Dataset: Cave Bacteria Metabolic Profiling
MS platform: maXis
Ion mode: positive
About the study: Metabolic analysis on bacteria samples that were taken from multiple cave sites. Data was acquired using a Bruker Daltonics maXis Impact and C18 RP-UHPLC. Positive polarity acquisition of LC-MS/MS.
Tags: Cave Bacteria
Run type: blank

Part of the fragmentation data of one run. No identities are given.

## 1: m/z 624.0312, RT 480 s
+++, above 50% of base peak: 622.0288
+, below 15%: 540.0052 477.9872 558.0167 393.9681 475.9931 455.9866 624.0341 331.9528 415.9718

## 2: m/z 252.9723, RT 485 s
+++, above 50% of base peak: 117.9603 115.9627
++, 15-50%: 133.9711 125.9591 188.8733
+, below 15%: 98.9628 173.9428 135.9702 195.0310 149.1367

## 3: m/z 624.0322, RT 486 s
+++, above 50% of base peak: 622.0288
+, below 15%: 540.0048 477.9880 558.0127 475.9920 393.9698 413.9755 455.9889 624.0348 415.9703

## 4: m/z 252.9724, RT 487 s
+++, above 50% of base peak: 115.9616 117.9601
++, 15-50%: 116.9734 200.8619 133.9692
+, below 15%: 226.9894 136.9275 152.8961 213.9542 229.9603

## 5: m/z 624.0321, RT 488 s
+++, above 50% of base peak: 622.0293
+, below 15%: 540.0057 477.9891 558.0156 475.9898 393.9676 455.9859 624.0317 331.9537 415.9728

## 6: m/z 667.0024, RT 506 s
+++, above 50% of base peak: 622.0287
++, 15-50%: 623.0317 602.0005
+, below 15%: 356.6886 373.9474 540.0081 603.0408 211.1342 392.0899 267.9612

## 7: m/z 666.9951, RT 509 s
+++, above 50% of base peak: 622.0253
++, 15-50%: 623.0246
+, below 15%: 129.0979 237.1354 623.0564 353.9683 409.9535 519.2406 181.1035 622.4586

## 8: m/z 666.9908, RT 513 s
+++, above 50% of base peak: 622.0297
++, 15-50%: 539.9930 623.0167
+, below 15%: 602.0114 386.7393 540.0327 359.2396 517.5296 555.0070 280.1687

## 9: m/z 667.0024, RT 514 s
+++, above 50% of base peak: 622.0262
+, below 15%: 602.0193 520.0106 623.0304 540.0042 216.0960 582.0215 450.4363 558.0275 433.2354

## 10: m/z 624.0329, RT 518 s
+++, above 50% of base peak: 622.0283
+, below 15%: 540.0045 477.9883 558.0148 393.9684 475.9918 331.9526 624.0312 455.9846 413.9753

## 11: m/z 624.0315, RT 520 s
+++, above 50% of base peak: 622.0287
+, below 15%: 540.0049 477.9884 558.0175 475.9914 455.9851 393.9694 624.0298 413.9754 415.9697

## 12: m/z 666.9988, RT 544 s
+++, above 50% of base peak: 622.0297
++, 15-50%: 623.0273 540.0080
+, below 15%: 602.0212 477.9826 178.9006 409.1567 604.0243 481.9161 397.0765

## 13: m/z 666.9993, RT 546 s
+++, above 50% of base peak: 622.0278
++, 15-50%: 623.0264
+, below 15%: 540.0062 558.0146 514.9959 621.7394 359.7244 580.0940 277.0929 328.7675

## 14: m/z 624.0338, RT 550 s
+++, above 50% of base peak: 622.0293
+, below 15%: 540.0054 477.9870 558.0159 393.9707 475.9922 624.0317 455.9861 415.9706 413.9748

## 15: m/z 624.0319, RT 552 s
+++, above 50% of base peak: 622.0291
+, below 15%: 540.0048 477.9873 558.0168 393.9692 475.9918 455.9870 413.9733 624.0318 415.9687

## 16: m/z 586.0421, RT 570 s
+++, above 50% of base peak: 558.0157
++, 15-50%: 586.0419 331.9648
+, below 15%: 313.2164 269.0140 197.8248 318.9732 557.7873 343.1727 159.1297

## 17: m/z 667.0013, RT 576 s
+++, above 50% of base peak: 622.0278
++, 15-50%: 341.2372
+, below 15%: 623.0396 624.0433 540.0047 258.1190 585.7809 621.5955 506.2818 402.9283

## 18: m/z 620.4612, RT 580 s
+++, above 50% of base peak: 540.0040
++, 15-50%: 477.9870 558.0153 393.9690 475.9924 455.9859 413.9762 415.9728
+, below 15%: 331.9533 541.0066

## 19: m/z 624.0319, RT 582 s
+++, above 50% of base peak: 622.0291
+, below 15%: 540.0054 477.9876 393.9702 475.9926 558.0149 624.0322 455.9860 415.9702 331.9524

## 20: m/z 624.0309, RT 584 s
+++, above 50% of base peak: 622.0283
+, below 15%: 540.0046 477.9885 558.0146 393.9703 455.9846 624.0319 475.9912 413.9768 415.9698

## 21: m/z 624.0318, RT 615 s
+++, above 50% of base peak: 622.0290
+, below 15%: 540.0051 477.9888 558.0145 393.9706 475.9933 455.9858 624.0345 413.9771 415.9711

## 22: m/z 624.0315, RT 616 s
+++, above 50% of base peak: 622.0289
++, 15-50%: 540.0060
+, below 15%: 477.9885 558.0166 393.9706 475.9928 455.9862 624.0328 413.9766 541.0079

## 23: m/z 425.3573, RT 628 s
+++, above 50% of base peak: 425.3596
+, below 15%: 394.2697 233.1274 341.2060 288.1030 306.0536 372.7991 180.9966 376.8321 423.3222

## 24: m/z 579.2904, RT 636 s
+++, above 50% of base peak: 301.1396
+, below 15%: 327.2252 307.2259 302.1438 303.1384 273.2188 332.3020 277.2131 279.1949 308.8173

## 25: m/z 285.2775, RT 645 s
+++, above 50% of base peak: 173.1273 135.1162 161.1318 149.1283 159.0813 149.0902 119.0852 133.1001 175.1465 145.1003

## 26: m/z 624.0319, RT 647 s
+++, above 50% of base peak: 622.0280
+, below 15%: 540.0035 477.9870 558.0151 475.9927 393.9696 624.0298 415.9706 455.9847

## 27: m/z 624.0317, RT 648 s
+++, above 50% of base peak: 622.0280
+, below 15%: 540.0046 477.9866 558.0156 455.9848 475.9923 393.9689 624.0301

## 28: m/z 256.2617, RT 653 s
+++, above 50% of base peak: 256.2612
+, below 15%: 151.1482 195.1221 151.0993 171.1200 208.0892 193.1889 229.1230 143.1081 169.1495

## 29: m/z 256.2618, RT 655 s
+++, above 50% of base peak: 256.2625
++, 15-50%: 167.0738 199.1129
+, below 15%: 171.0810 151.0701 149.1243 155.0836 212.2504 99.0417 102.0909

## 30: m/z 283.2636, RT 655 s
+++, above 50% of base peak: 157.1017 155.0828 201.1236 197.0965 134.0936 173.1398 147.0824 201.1577 197.1316 257.2288

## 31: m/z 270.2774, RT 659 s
+++, above 50% of base peak: 258.1965 270.2794
++, 15-50%: 145.1012 119.0855 188.1168 213.1616 133.0996 201.1643 147.1133 109.1009

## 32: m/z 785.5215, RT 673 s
+++, above 50% of base peak: 195.0021
++, 15-50%: 591.5312 785.5314
+, below 15%: 592.7700 243.0092 120.9657 326.2792 592.5326 685.9789 109.1116

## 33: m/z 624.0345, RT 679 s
+++, above 50% of base peak: 622.0273
+, below 15%: 540.0059 558.0178 477.9876 393.9693 475.9899 455.9859 624.0322 413.9752 331.9524

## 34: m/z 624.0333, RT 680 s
+++, above 50% of base peak: 622.0295
++, 15-50%: 540.0050
+, below 15%: 477.9879 558.0150 475.9940 393.9705 455.9850 624.0352 541.0097

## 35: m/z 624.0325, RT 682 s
+++, above 50% of base peak: 622.0292
++, 15-50%: 540.0059
+, below 15%: 477.9899 558.0178 393.9694 475.9935 455.9850 624.0300 413.9764 415.9719

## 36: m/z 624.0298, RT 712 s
+++, above 50% of base peak: 622.0292
++, 15-50%: 540.0062
+, below 15%: 477.9894 558.0146 475.9929 413.9741 393.9696 455.9856 624.0303 331.9526

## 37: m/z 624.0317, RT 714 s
+++, above 50% of base peak: 622.0286
++, 15-50%: 540.0045
+, below 15%: 558.0153 477.9877 455.9869 393.9700 475.9916 413.9776 624.0355 351.9604

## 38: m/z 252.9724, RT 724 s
+++, above 50% of base peak: 115.9636 117.9594
++, 15-50%: 119.9539
+, below 15%: 116.9683 133.9760 211.9392 98.9652 202.1313 135.9693 121.9139

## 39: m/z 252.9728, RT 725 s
+++, above 50% of base peak: 115.9627 117.9599
++, 15-50%: 119.9534
+, below 15%: 125.9600 118.9625 135.9707 116.9633 200.8672 133.9672 97.9549

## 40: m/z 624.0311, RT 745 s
+++, above 50% of base peak: 622.0286
+, below 15%: 540.0048 477.9880 558.0156 475.9911 393.9696 624.0321 455.9857 331.9530 415.9710

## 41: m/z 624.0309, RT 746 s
+++, above 50% of base peak: 622.0290
+, below 15%: 540.0057 477.9883 558.0154 455.9852 393.9690 475.9915 415.9699 624.0316 541.0078

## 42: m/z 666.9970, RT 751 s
+++, above 50% of base peak: 622.0276
++, 15-50%: 540.0096 623.0253
+, below 15%: 602.0145 349.0527 327.0650 120.0881 281.2145 490.8901 249.0978

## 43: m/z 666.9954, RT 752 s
+++, above 50% of base peak: 622.0229
++, 15-50%: 623.0308 602.0231 475.9991
+, below 15%: 561.9922 393.9747 397.2033 613.9773 539.9906 498.9380

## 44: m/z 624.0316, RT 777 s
+++, above 50% of base peak: 622.0289
+, below 15%: 540.0043 477.9877 558.0139 393.9689 475.9918 455.9861 331.9524 624.0313

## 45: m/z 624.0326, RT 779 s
+++, above 50% of base peak: 622.0288
+, below 15%: 540.0055 477.9892 558.0155 475.9918 393.9700 455.9845 413.9751 624.0318

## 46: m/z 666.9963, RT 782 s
+++, above 50% of base peak: 622.0277
++, 15-50%: 539.9958
+, below 15%: 623.0359 602.0123 558.0053 455.9846 174.9927 659.9718 423.1010 125.9879

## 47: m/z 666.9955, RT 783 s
+++, above 50% of base peak: 622.0260
++, 15-50%: 623.0188
+, below 15%: 602.0178 540.0069 624.0200 582.0059 186.0020 357.2292 500.4088 659.9530

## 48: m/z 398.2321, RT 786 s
+++, above 50% of base peak: 115.9593
++, 15-50%: 133.9676 333.9537 247.9286 326.9818 229.9205 331.9496 113.9663 254.9307 285.9470

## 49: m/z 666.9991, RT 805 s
+++, above 50% of base peak: 622.0263
+, below 15%: 540.0099 623.0317 233.1241 602.0370 123.9967 290.9370 179.1054 361.9219 549.8398

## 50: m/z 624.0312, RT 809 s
+++, above 50% of base peak: 622.0286
+, below 15%: 540.0049 477.9873 558.0152 393.9697 475.9922 455.9861 415.9725 624.0327 331.9523

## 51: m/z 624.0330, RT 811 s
+++, above 50% of base peak: 622.0287
+, below 15%: 540.0046 477.9879 558.0148 393.9699 475.9913 455.9861 624.0315 413.9734

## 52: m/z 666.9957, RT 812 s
+++, above 50% of base peak: 622.0223
++, 15-50%: 623.0414 240.1291 540.0187 413.2521 413.9677
+, below 15%: 173.0993 175.1215 310.0059 524.5488

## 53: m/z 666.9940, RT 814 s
+++, above 50% of base peak: 622.0255
++, 15-50%: 623.0248
+, below 15%: 323.1404 317.0627 187.1368 540.0016 110.0726 279.1249 135.0912 482.7674

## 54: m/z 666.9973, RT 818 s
+++, above 50% of base peak: 622.0266
++, 15-50%: 540.0053 623.0317 147.0730 357.1578 120.9981 155.0935 163.0350 520.1511 138.1301

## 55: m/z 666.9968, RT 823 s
+++, above 50% of base peak: 622.0287
+, below 15%: 623.0360 539.9882 416.9743 523.7892 183.1504 226.1261 260.1159 152.0785 218.8899

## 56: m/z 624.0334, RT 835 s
+++, above 50% of base peak: 622.0291
+, below 15%: 540.0046 477.9884 558.0142 393.9702 475.9909 455.9869 624.0328 415.9714 331.9542

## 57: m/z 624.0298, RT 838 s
+++, above 50% of base peak: 622.0292
++, 15-50%: 540.0068
+, below 15%: 558.0157 477.9886 393.9698 475.9920 455.9894 413.9746 624.0306 415.9723

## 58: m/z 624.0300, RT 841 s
+++, above 50% of base peak: 622.0292
+, below 15%: 540.0051 477.9880 558.0166 455.9850 624.0334 475.9934 393.9695 413.9776 331.9523

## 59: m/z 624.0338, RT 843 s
+++, above 50% of base peak: 622.0287
++, 15-50%: 540.0058
+, below 15%: 477.9866 558.0141 393.9695 475.9937 455.9863 624.0320 541.0104 415.9707

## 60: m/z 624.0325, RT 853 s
+++, above 50% of base peak: 622.0290
+, below 15%: 540.0052 477.9886 558.0159 475.9935 393.9703 624.0347 455.9840 415.9704 541.0091

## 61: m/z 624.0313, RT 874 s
+++, above 50% of base peak: 622.0294
++, 15-50%: 540.0056
+, below 15%: 477.9886 558.0161 393.9712 455.9846 475.9926 624.0322 415.9742 413.9784

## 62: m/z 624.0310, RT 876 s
+++, above 50% of base peak: 622.0291
++, 15-50%: 540.0049
+, below 15%: 477.9879 393.9685 558.0132 475.9901 455.9832 415.9713 624.0339 331.9525

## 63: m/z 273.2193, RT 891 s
+++, above 50% of base peak: 273.2178 203.1446
++, 15-50%: 147.0805 197.1363 258.1983 157.0971 121.0681 271.2029 107.0871 159.0720

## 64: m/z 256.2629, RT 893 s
+++, above 50% of base peak: 256.2610
++, 15-50%: 167.0698
+, below 15%: 163.1569 95.0919 196.1315 162.1327 171.1045 217.1669 158.0759 105.0666

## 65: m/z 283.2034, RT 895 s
+++, above 50% of base peak: 283.2053 135.1137 131.0846 145.1008 171.1172 169.0993 267.2187 163.1134 185.0928
++, 15-50%: 105.0684

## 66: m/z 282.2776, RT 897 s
+++, above 50% of base peak: 107.0872 171.1123 173.0937 181.1042 133.1003 156.0896 97.0656 135.1150 121.0980 183.1154

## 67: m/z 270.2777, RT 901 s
+++, above 50% of base peak: 270.2756 201.1633 119.0838 129.0674 135.0795 171.1192 145.1000 245.1794 121.1029 230.1707

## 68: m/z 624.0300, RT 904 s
+++, above 50% of base peak: 622.0285
+, below 15%: 540.0048 477.9870 558.0168 475.9932 393.9706 455.9862 624.0333 415.9710 331.9535

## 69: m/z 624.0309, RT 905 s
+++, above 50% of base peak: 622.0283
+, below 15%: 540.0051 477.9889 558.0159 393.9687 475.9926 455.9876 541.0085 624.0316 415.9699

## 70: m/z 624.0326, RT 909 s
+++, above 50% of base peak: 622.0291
+, below 15%: 540.0051 477.9899 558.0167 475.9928 455.9861 393.9714 624.0329 413.9762 541.0055

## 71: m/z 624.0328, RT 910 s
+++, above 50% of base peak: 622.0288
++, 15-50%: 540.0036
+, below 15%: 477.9897 558.0149 475.9922 393.9708 455.9885 413.9764 624.0302 331.9513

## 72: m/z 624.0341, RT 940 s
+++, above 50% of base peak: 622.0286
+, below 15%: 540.0046 477.9892 558.0161 455.9859 475.9914 393.9684 413.9780 331.9545 624.0311

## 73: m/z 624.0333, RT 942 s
+++, above 50% of base peak: 622.0292
++, 15-50%: 540.0048
+, below 15%: 477.9879 558.0146 475.9934 393.9698 455.9857 624.0333 415.9713 351.9587

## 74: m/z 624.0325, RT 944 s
+++, above 50% of base peak: 622.0284
++, 15-50%: 540.0048
+, below 15%: 477.9900 558.0155 475.9932 393.9680 455.9851 413.9774 624.0312 331.9530

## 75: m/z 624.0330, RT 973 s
+++, above 50% of base peak: 622.0290
++, 15-50%: 540.0052
+, below 15%: 477.9878 558.0162 393.9691 475.9926 455.9847 413.9754 415.9712 541.0054

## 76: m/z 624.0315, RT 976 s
+++, above 50% of base peak: 622.0289
+, below 15%: 540.0047 477.9868 558.0167 393.9698 455.9870 475.9924 624.0311 413.9751 331.9522

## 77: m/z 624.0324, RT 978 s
+++, above 50% of base peak: 622.0289
+, below 15%: 540.0037 477.9872 475.9926 558.0136 393.9697 455.9860 624.0333 413.9765 331.9529

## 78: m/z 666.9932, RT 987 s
+++, above 50% of base peak: 622.0218
++, 15-50%: 623.0157
+, below 15%: 535.3616 145.1030 356.9926 182.0946 483.9475 475.9783 559.0417 248.9723

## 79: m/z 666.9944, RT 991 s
+++, above 50% of base peak: 622.0305
++, 15-50%: 623.0311
+, below 15%: 414.9634 540.0105 602.0256 376.8860 574.6829 342.0067 371.1505 530.9833

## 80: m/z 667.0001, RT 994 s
+++, above 50% of base peak: 622.0248
++, 15-50%: 623.0287
+, below 15%: 217.1230 362.7810 410.9966 267.9872 372.0243 71.9583 367.1518 146.0624

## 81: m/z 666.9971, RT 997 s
+++, above 50% of base peak: 622.0271
++, 15-50%: 623.0355
+, below 15%: 622.1609 622.1101 624.0258 582.0040 583.3206 521.1990 174.0867 469.7799

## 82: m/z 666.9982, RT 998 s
+++, above 50% of base peak: 622.0266
++, 15-50%: 540.0056 623.0355
+, below 15%: 602.0282 390.7056 455.9780 169.1083 202.9686 110.0726 346.0844

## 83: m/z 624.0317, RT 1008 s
+++, above 50% of base peak: 622.0290
+, below 15%: 540.0043 477.9870 558.0139 393.9699 475.9917 455.9861 413.9749

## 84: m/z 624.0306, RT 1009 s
+++, above 50% of base peak: 622.0286
+, below 15%: 540.0047 477.9872 558.0144 393.9697 475.9903 455.9838 624.0306 413.9743

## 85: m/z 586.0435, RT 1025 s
+++, above 50% of base peak: 558.0172
++, 15-50%: 301.1422 475.9783
+, below 15%: 331.8491 312.0005 393.9635 337.2043 413.8342 285.2924 283.9980

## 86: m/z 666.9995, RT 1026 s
+++, above 50% of base peak: 622.0275
++, 15-50%: 623.0359
+, below 15%: 477.9852 540.0493 602.0365 622.1375 394.9367 435.8543 455.9698 603.0190

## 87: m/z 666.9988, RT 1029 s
+++, above 50% of base peak: 622.0291
++, 15-50%: 623.0274
+, below 15%: 540.0062 624.0116 477.9913 457.0162 265.0892 343.2061 287.0822 436.8509

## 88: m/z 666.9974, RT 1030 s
+++, above 50% of base peak: 622.0270
++, 15-50%: 623.0355
+, below 15%: 539.9937 622.1442 514.8157 356.7336 245.1015 332.1135 459.9913 485.9568

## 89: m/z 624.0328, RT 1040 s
+++, above 50% of base peak: 622.0289
+, below 15%: 540.0054 477.9881 558.0150 475.9931 393.9674 455.9850 624.0311 413.9737 331.9530

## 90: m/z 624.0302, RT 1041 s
+++, above 50% of base peak: 622.0285
+, below 15%: 540.0038 558.0137 477.9891 393.9704 475.9924 455.9861 541.0076 624.0298 413.9750

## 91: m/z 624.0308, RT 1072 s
+++, above 50% of base peak: 622.0287
+, below 15%: 540.0042 477.9882 558.0135 393.9702 475.9914 455.9868 624.0331 541.0068

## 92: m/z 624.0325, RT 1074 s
+++, above 50% of base peak: 622.0291
+, below 15%: 540.0045 477.9880 558.0154 475.9920 393.9697 455.9859 413.9765 624.0347 415.9714

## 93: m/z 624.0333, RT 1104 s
+++, above 50% of base peak: 622.0294
+, below 15%: 540.0051 477.9889 558.0162 455.9878 393.9715 624.0311 475.9927 413.9769 331.9538

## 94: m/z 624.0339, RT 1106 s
+++, above 50% of base peak: 622.0299
+, below 15%: 540.0057 477.9890 558.0169 393.9721 475.9940 455.9850 624.0336 413.9745 415.9719

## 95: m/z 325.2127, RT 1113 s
+++, above 50% of base peak: 325.2141
+, below 15%: 108.0922 269.1536 185.1335 145.0696 137.1298 198.9618 323.1962 187.1423 206.2043

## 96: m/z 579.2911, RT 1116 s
+++, above 50% of base peak: 301.1411
++, 15-50%: 302.1426
+, below 15%: 327.2235 313.2175 302.1695 576.4041 173.0134 357.2037 242.8448 421.2436

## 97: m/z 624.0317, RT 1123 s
+++, above 50% of base peak: 622.0292
+, below 15%: 540.0048 477.9877 558.0142 455.9856 393.9711 624.0344 475.9915 415.9708

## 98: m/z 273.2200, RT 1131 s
+++, above 50% of base peak: 273.2176 203.1406
++, 15-50%: 105.0666 271.2084 121.1012 258.2048 95.0829 129.0670 145.0971 177.1667

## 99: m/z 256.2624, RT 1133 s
+++, above 50% of base peak: 256.2620
++, 15-50%: 120.0779
+, below 15%: 211.1485 189.0998 135.1190 102.1116 168.0784 196.1327 107.0900 173.1333

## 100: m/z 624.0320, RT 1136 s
+++, above 50% of base peak: 622.0284
+, below 15%: 540.0052 477.9878 558.0143 393.9701 475.9931 624.0322 413.9746 455.9849 541.0052

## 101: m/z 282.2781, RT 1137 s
+++, above 50% of base peak: 149.0239 109.1006 135.1153 144.0955 121.1014 143.0840 185.0895 107.0824 177.1641 97.0989

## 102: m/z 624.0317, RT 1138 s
+++, above 50% of base peak: 622.0285
+, below 15%: 540.0047 477.9879 558.0135 393.9706 475.9916 624.0319 455.9848 415.9718 413.9763

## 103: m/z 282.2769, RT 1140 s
+++, above 50% of base peak: 134.0954
++, 15-50%: 210.1263 135.1007 187.1423 247.2628 143.0999 182.1080 151.1581
+, below 15%: 211.1386 107.0892

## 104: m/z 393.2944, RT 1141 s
+++, above 50% of base peak: 149.0227
+, below 15%: 393.2892 322.2484 150.0291 167.0339 151.0291 177.1635 121.0266 193.1227 206.1127

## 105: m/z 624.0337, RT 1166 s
+++, above 50% of base peak: 622.0297
++, 15-50%: 540.0059
+, below 15%: 477.9870 558.0148 393.9687 413.9766 475.9914 624.0318 455.9888 415.9704

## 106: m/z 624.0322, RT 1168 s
+++, above 50% of base peak: 622.0291
+, below 15%: 540.0051 477.9915 558.0145 393.9697 475.9927 624.0342 455.9856 541.0040 413.9759

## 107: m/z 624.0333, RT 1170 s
+++, above 50% of base peak: 622.0289
++, 15-50%: 540.0047
+, below 15%: 477.9878 558.0148 393.9714 475.9922 455.9865 413.9734 415.9717 624.0332
